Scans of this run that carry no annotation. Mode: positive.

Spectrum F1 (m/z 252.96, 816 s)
|M/Z|int [%]|
|---:|---:|
|234.95|100.0|
|236.96|43.6|
|198.93|40.4|
|252.96|32.0|
|217.94|30.1|
|216.94|26.6|
|183.91|22.9|
|199.44|22.3|
|140.53|17.2|
|184.99|17.2|

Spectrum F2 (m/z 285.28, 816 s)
|M/Z|int [%]|
|---:|---:|
|262.95|100.0|
|221.90|70.3|
|259.90|61.5|
|215.97|58.3|
|167.93|57.1|
|165.90|53.9|
|187.14|52.7|
|123.12|50.5|
|261.03|50.5|
|101.00|49.4|

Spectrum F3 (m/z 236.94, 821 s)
|M/Z|int [%]|
|---:|---:|
|234.95|100.0|
|208.93|64.6|
|200.96|52.5|
|120.95|48.9|
|198.93|46.8|
|141.37|46.1|
|216.94|41.1|
|202.96|40.4|
|157.94|39.7|
|177.93|39.0|

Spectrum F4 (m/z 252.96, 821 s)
|M/Z|int [%]|
|---:|---:|
|234.95|100.0|
|216.94|67.1|
|252.96|52.2|
|213.92|43.5|
|198.93|38.6|
|236.95|30.4|
|216.98|30.0|
|91.68|29.5|
|193.09|29.5|
|174.99|27.5|

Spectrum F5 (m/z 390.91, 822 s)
|M/Z|int [%]|
|---:|---:|
|149.02|100.0|
|346.90|56.5|
|366.89|55.8|
|292.91|41.3|
|300.90|41.3|
|197.54|38.4|
|318.92|38.4|
|243.90|37.7|
|262.97|37.0|
|347.18|36.2|

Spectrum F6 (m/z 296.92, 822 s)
|M/Z|int [%]|
|---:|---:|
|204.93|100.0|
|197.91|74.2|
|266.95|62.9|
|258.91|56.7|
|58.42|53.6|
|253.90|51.6|
|235.13|50.5|
|262.18|50.5|
|200.99|49.5|
|135.06|48.5|

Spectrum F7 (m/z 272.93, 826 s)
|M/Z|int [%]|
|---:|---:|
|234.95|100.0|
|216.94|59.8|
|198.93|34.3|
|242.43|30.1|
|239.93|27.9|
|142.00|27.4|
|186.94|27.4|
|149.01|23.7|
|195.92|23.3|
|233.74|22.8|

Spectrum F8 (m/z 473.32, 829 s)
|M/Z|int [%]|
|---:|---:|
|473.31|100.0|
|306.90|98.6|
|338.89|81.1|
|396.89|81.1|
|211.06|77.1|
|149.01|71.6|
|448.88|70.3|
|347.88|67.6|
|355.38|66.2|
|294.91|64.8|

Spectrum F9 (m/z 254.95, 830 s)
|M/Z|int [%]|
|---:|---:|
|234.95|100.0|
|198.93|72.3|
|252.96|43.6|
|216.94|38.3|
|198.00|35.3|
|218.94|31.7|
|236.95|31.3|
|168.93|27.1|
|156.98|25.4|
|162.92|21.4|

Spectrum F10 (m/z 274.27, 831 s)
|M/Z|int [%]|
|---:|---:|
|234.95|100.0|
|216.94|53.4|
|152.95|24.1|
|252.96|17.3|
|244.42|16.8|
|184.97|16.2|
|262.43|16.2|
|86.97|15.3|
|191.94|15.3|
|153.93|15.1|

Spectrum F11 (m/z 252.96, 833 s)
|M/Z|int [%]|
|---:|---:|
|234.95|100.0|
|216.94|58.8|
|252.95|51.1|
|198.93|48.9|
|235.95|45.4|
|51.80|19.5|
|201.93|19.5|
|180.92|18.8|
|239.93|18.5|
|200.43|18.2|

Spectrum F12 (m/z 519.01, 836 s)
|M/Z|int [%]|
|---:|---:|
|451.49|100.0|
|507.50|51.2|
|389.96|40.1|
|424.53|38.3|
|386.47|37.0|
|480.96|37.0|
|370.89|35.2|
|58.22|34.0|
|442.49|34.0|
|377.97|33.3|

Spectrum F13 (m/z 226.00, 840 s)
|M/Z|int [%]|
|---:|---:|
|138.97|100.0|
|174.99|70.9|
|156.97|57.0|
|166.96|57.0|
|120.95|50.6|
|137.90|34.9|
|176.90|33.7|
|134.94|33.1|
|177.91|32.0|
|97.99|29.1|

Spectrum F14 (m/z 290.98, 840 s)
|M/Z|int [%]|
|---:|---:|
|234.96|100.0|
|268.91|58.3|
|158.93|56.2|
|231.42|55.2|
|216.39|54.2|
|230.89|54.2|
|165.03|53.1|
|198.93|53.1|
|241.88|53.1|
|246.94|53.1|

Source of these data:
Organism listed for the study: Bryozoan and Tunicates
MS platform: maXis
Study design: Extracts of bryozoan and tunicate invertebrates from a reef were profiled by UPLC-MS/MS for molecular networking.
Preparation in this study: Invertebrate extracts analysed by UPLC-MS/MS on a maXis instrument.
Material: invertebrate extract (bryozoan or tunicate)
Method: UPLC-MS/MS, maXis
Study: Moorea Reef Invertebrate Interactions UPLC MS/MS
